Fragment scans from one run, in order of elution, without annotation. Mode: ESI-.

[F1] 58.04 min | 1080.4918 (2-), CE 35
Dominant (> 50 %): 678.366 1065.808 1464.559 | Intermediate (10–50 %): 679.411 1056.713 1062.450 1066.714 1434.589 1435.656 1446.548 1465.594 | Minor (≤ 10 %): 437.352 550.252 660.456 966.662 1036.677 1063.299 1447.745 1466.773 1482.657

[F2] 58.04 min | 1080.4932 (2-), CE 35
Dominant (> 50 %): 678.373 1065.748 1464.547 | Intermediate (10–50 %): 1056.801 1062.622 1434.609 1435.690 1446.613 1465.603 | Minor (≤ 10 %): 437.258 679.479 909.679 1035.692 1058.143 1447.629 1482.577

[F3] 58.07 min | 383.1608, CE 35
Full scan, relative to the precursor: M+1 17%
Dominant (> 50 %): 164.017 218.029 | Intermediate (10–50 %): 146.894 200.015 250.187 339.298 | Minor (≤ 10 %): 235.187 294.092 311.273

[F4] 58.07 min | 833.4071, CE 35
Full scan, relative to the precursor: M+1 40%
Dominant (> 50 %): 815.485 | Intermediate (10–50 %): 700.427 816.456 | Minor (≤ 10 %): 656.462 657.494 701.392 718.413 733.485

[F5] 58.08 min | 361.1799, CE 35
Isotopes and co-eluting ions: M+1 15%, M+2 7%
Dominant (> 50 %): 244.152 | Intermediate (10–50 %): 116.055 147.937 230.142 317.301 343.263 | Minor (≤ 10 %): 130.049 212.105 226.056 247.152 313.166

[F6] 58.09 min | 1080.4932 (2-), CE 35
Dominant (> 50 %): 678.415 1065.843 | Intermediate (10–50 %): 679.413 1056.696 1434.640 1435.702 1446.614 1464.552 1465.631 | Minor (≤ 10 %): 437.205 1057.433 1062.863 1436.737 1447.582 1466.668 1482.773

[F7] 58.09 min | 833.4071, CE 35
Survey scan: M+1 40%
Dominant (> 50 %): 816.420 | Intermediate (10–50 %): 701.379 817.520 | Minor (≤ 10 %): 657.504 700.521 702.444 719.424 734.346

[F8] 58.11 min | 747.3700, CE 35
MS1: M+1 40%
Dominant (> 50 %): 632.449 | Intermediate (10–50 %): 415.367 614.442 | Minor (≤ 10 %): 235.185 405.258 406.284 413.394 533.226 588.421

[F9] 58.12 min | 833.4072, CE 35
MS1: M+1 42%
Dominant (> 50 %): 816.402 | Intermediate (10–50 %): 701.452 817.515 | Minor (≤ 10 %): 657.512 700.849 702.509 719.401 734.464

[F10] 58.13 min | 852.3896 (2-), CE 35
Dominant (> 50 %): 837.352 1464.547 | Intermediate (10–50 %): 240.116 716.924 731.861 1434.513 1446.643 | Minor (≤ 10 %): 530.224 722.948 992.506

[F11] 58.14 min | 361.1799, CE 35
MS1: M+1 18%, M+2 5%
Dominant (> 50 %): 244.150 | Intermediate (10–50 %): 116.024 230.139 317.321 | Minor (≤ 10 %): 129.999 148.021 177.995 212.141 226.065 247.085 313.191 343.200

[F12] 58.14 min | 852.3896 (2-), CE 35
Dominant (> 50 %): 732.024 837.558 1464.624 1465.734 | Intermediate (10–50 %): 717.208 723.154 1434.565 1435.649 1446.557 1447.517 | Minor (≤ 10 %): 240.214 790.452 834.814 838.628 992.519 1035.699 1072.598

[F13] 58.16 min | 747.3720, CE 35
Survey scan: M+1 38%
Dominant (> 50 %): 632.430 | Intermediate (10–50 %): 415.364 614.404 | Minor (≤ 10 %): 235.072 405.253 406.268 413.417 533.367 588.456

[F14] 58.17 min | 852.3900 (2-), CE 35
Dominant (> 50 %): 1464.583 1465.631 | Intermediate (10–50 %): 717.096 722.898 731.964 837.388 837.989 1434.573 1435.664 1446.595 1447.563 | Minor (≤ 10 %): 240.142 530.506 723.568 835.132 839.127

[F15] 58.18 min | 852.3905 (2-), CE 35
Dominant (> 50 %): 1464.548 | Intermediate (10–50 %): 716.885 722.983 731.873 837.438 1434.622 1446.656 | Minor (≤ 10 %): 240.230 992.461 1465.476

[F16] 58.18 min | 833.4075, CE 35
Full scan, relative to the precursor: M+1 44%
Dominant (> 50 %): 816.409 | Intermediate (10–50 %): 701.455 817.506 | Minor (≤ 10 %): 657.489 700.687 702.509 719.440 734.489

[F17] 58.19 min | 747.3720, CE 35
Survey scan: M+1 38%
Dominant (> 50 %): 632.360 633.461 | Intermediate (10–50 %): 406.261 415.267 416.436 615.461 | Minor (≤ 10 %): 235.053 405.302 413.414 414.381 534.477 588.390 589.363 614.336 704.545

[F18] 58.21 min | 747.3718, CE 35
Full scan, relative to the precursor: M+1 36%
Dominant (> 50 %): 632.355 | Intermediate (10–50 %): 415.322 614.387 | Minor (≤ 10 %): 235.090 405.330 406.328 413.358 533.323 588.397

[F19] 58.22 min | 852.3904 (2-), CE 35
Dominant (> 50 %): 837.544 1464.609 1465.521 | Intermediate (10–50 %): 717.070 723.173 731.881 732.488 1434.641 1435.639 1446.548 1447.562 | Minor (≤ 10 %): 240.175 834.759 935.570

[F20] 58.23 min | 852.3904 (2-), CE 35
Dominant (> 50 %): 1464.575 | Intermediate (10–50 %): 716.979 722.912 731.879 837.312 1434.562 1446.607 | Minor (≤ 10 %): 240.192 834.459

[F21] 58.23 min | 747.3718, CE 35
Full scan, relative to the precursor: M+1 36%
Dominant (> 50 %): 632.367 633.391 | Intermediate (10–50 %): 406.322 415.301 416.357 | Minor (≤ 10 %): 235.151 405.250 407.409 413.305 414.475 533.371 534.344 588.512 589.510 614.387 615.517

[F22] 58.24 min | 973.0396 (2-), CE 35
Dominant (> 50 %): 929.343 951.254

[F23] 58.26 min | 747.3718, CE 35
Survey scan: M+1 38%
Dominant (> 50 %): 632.383 633.349 | Intermediate (10–50 %): 406.269 415.410 416.338 614.357 | Minor (≤ 10 %): 235.168 407.410 413.316 414.474 533.371 588.429 589.477 615.441

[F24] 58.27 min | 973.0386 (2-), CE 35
Dominant (> 50 %): 929.320 951.227

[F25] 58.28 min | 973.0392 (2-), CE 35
Dominant (> 50 %): 929.087 951.008

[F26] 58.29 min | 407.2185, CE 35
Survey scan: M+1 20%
Dominant (> 50 %): 276.138 | Intermediate (10–50 %): 130.054 258.138 293.197 301.181 | Minor (≤ 10 %): 170.141 232.152 257.292 363.271 389.220

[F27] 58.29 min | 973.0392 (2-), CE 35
Dominant (> 50 %): 929.799 951.077 951.730 | Intermediate (10–50 %): 929.086

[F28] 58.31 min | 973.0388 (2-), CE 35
Dominant (> 50 %): 929.357 951.260

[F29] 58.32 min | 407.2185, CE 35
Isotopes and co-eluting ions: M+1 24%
Dominant (> 50 %): 276.131 | Intermediate (10–50 %): 129.985 258.209 301.277 | Minor (≤ 10 %): 170.059 232.163 293.159 363.330

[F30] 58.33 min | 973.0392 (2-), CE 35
Dominant (> 50 %): 929.058 950.969

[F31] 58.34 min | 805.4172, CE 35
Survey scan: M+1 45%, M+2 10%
Dominant (> 50 %): 672.441 690.418 | Intermediate (10–50 %): 473.404 676.423 769.397 | Minor (≤ 10 %): 446.349 463.374 464.431 505.454 561.414 591.433 646.350 787.329

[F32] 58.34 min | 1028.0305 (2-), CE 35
Dominant (> 50 %): 1006.219 | Intermediate (10–50 %): 984.274

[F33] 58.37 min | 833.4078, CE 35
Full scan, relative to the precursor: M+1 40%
Dominant (> 50 %): 815.455 | Intermediate (10–50 %): 656.468 700.365 | Minor (≤ 10 %): 718.471 733.504

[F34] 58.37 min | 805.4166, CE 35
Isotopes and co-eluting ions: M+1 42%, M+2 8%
Dominant (> 50 %): 672.407 690.453 | Intermediate (10–50 %): 473.468 676.464 769.480 | Minor (≤ 10 %): 358.311 446.223 463.348 464.324 505.403 561.411 591.430 646.478 787.366

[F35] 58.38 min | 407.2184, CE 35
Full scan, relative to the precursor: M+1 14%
Dominant (> 50 %): 276.194 | Intermediate (10–50 %): 130.084 258.148 293.162 301.219 | Minor (≤ 10 %): 170.084 180.006 232.172 363.199 389.221

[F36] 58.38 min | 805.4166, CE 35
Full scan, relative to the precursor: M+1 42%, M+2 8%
Dominant (> 50 %): 672.410 690.350 | Intermediate (10–50 %): 473.361 673.489 676.410 691.388 | Minor (≤ 10 %): 358.122 446.166 447.293 463.358 464.370 505.370 561.382 591.449 630.581 646.398 677.520 769.452 787.340

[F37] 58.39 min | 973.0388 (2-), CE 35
Dominant (> 50 %): 929.082 950.977

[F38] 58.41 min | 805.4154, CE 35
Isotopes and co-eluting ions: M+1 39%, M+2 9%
Dominant (> 50 %): 672.410 690.378 | Intermediate (10–50 %): 473.334 676.496 | Minor (≤ 10 %): 358.199 404.343 446.300 463.388 464.355 505.292 561.354 591.509 646.474 761.503 769.434 787.462

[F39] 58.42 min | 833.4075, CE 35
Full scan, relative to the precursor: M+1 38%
Dominant (> 50 %): 815.410 | Intermediate (10–50 %): 656.482 700.380 | Minor (≤ 10 %): 718.463 733.558

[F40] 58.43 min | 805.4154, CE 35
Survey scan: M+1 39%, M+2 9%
Dominant (> 50 %): 672.421 690.370 | Intermediate (10–50 %): 473.378 673.449 676.443 691.377 | Minor (≤ 10 %): 340.273 404.390 446.249 447.299 463.421 464.435 505.341 561.335 591.412 646.413 677.501 769.382 770.494 787.439

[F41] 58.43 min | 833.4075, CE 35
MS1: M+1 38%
Dominant (> 50 %): 815.454 816.420 | Intermediate (10–50 %): 700.350 701.517 718.481 | Minor (≤ 10 %): 656.469 657.470 719.552 733.440

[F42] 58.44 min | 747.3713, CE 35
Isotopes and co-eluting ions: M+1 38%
Dominant (> 50 %): 633.390 | Intermediate (10–50 %): 415.288 416.245 615.402 632.358 634.408 | Minor (≤ 10 %): 235.138 406.328 407.264 413.393 414.376 417.443 534.110 535.148 589.470 616.372

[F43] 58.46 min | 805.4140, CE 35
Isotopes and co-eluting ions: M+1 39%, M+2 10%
Dominant (> 50 %): 672.419 690.359 | Intermediate (10–50 %): 473.366 673.402 676.467 691.422 | Minor (≤ 10 %): 446.180 463.440 464.352 474.357 505.383 591.415 646.442 677.453 787.418

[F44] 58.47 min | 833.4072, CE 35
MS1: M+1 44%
Dominant (> 50 %): 815.489 | Intermediate (10–50 %): 700.387 | Minor (≤ 10 %): 656.461 718.388 733.425

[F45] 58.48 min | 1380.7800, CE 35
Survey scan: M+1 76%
Dominant (> 50 %): 1336.728 | Intermediate (10–50 %): 1292.712

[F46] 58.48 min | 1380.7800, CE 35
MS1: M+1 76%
Dominant (> 50 %): 1336.644 1337.687 | Intermediate (10–50 %): 1292.697 1293.711

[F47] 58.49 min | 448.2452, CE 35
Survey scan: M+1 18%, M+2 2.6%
Dominant (> 50 %): 228.062 242.100 | Intermediate (10–50 %): 164.076 194.125 277.223 376.248 404.477 412.221 | Minor (≤ 10 %): 147.036 184.231 202.226 229.210 235.176 243.041 259.300 273.112 282.239 287.227 332.318 419.218 427.247 430.096

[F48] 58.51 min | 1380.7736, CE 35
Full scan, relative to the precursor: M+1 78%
Dominant (> 50 %): 1336.751 | Intermediate (10–50 %): 1292.704

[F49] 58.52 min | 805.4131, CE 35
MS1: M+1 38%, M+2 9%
Dominant (> 50 %): 673.494 691.440 | Intermediate (10–50 %): 672.729 674.518 690.518 692.467 | Minor (≤ 10 %): 447.303 448.178 464.433 465.380 473.399 474.281 475.436 505.281 592.541 647.608 677.525

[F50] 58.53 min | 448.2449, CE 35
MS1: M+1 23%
Dominant (> 50 %): 242.100 | Intermediate (10–50 %): 163.999 228.104 229.115 277.159 404.331 412.116 | Minor (≤ 10 %): 178.115 179.121 187.057 194.055 201.028 235.155 243.103 263.305 287.285 315.113 331.272 332.297 376.368 402.188 430.104

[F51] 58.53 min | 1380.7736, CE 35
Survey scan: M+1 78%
Dominant (> 50 %): 1336.706 1337.679 | Intermediate (10–50 %): 1292.896 1293.793

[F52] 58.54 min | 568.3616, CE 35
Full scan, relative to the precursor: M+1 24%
Dominant (> 50 %): 508.366 | Minor (≤ 10 %): 532.132

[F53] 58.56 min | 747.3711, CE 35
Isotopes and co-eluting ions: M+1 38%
Dominant (> 50 %): 632.351 | Intermediate (10–50 %): 415.375 614.388 | Minor (≤ 10 %): 235.092 405.262 406.327 413.453 533.391 588.520 703.294

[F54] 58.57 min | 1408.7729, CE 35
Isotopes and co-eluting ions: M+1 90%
Dominant (> 50 %): 1346.642 1390.697 | Intermediate (10–50 %): 1302.635 1364.726

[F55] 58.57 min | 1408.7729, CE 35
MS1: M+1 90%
Dominant (> 50 %): 1346.671 1390.602 | Intermediate (10–50 %): 1302.714 1347.670 1364.702 1391.648 | Minor (≤ 10 %): 1303.778 1365.733

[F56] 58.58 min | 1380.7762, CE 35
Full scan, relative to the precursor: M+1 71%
Dominant (> 50 %): 1336.675 | Intermediate (10–50 %): 1292.701

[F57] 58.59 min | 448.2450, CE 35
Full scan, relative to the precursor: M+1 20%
Dominant (> 50 %): 164.022 228.067 242.024 404.388 | Intermediate (10–50 %): 147.011 194.099 245.175 263.155 277.311 331.143 332.321 390.473 412.083 413.046 430.216 | Minor (≤ 10 %): 182.984 201.245 229.159 246.198 259.250 283.147 299.985

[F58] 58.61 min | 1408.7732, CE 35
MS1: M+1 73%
Dominant (> 50 %): 1346.638 1390.605 | Intermediate (10–50 %): 1302.690 1364.656 | Minor (≤ 10 %): 1264.834

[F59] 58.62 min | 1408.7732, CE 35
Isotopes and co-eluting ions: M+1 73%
Dominant (> 50 %): 1346.642 1390.594 | Intermediate (10–50 %): 1302.671 1364.688 | Minor (≤ 10 %): 1347.786 1365.653 1391.628

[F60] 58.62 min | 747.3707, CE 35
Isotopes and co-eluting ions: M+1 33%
Dominant (> 50 %): 632.408 | Intermediate (10–50 %): 415.434 | Minor (≤ 10 %): 235.117 405.363 406.352 413.332 533.408 588.358 614.434

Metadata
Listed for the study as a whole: food metagenome, blank sample
Acquired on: LTQ-FT (Thermo Fisher Scientific)
Sample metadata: organism: food metagenome; food: Cheese (Parmesan)
Study: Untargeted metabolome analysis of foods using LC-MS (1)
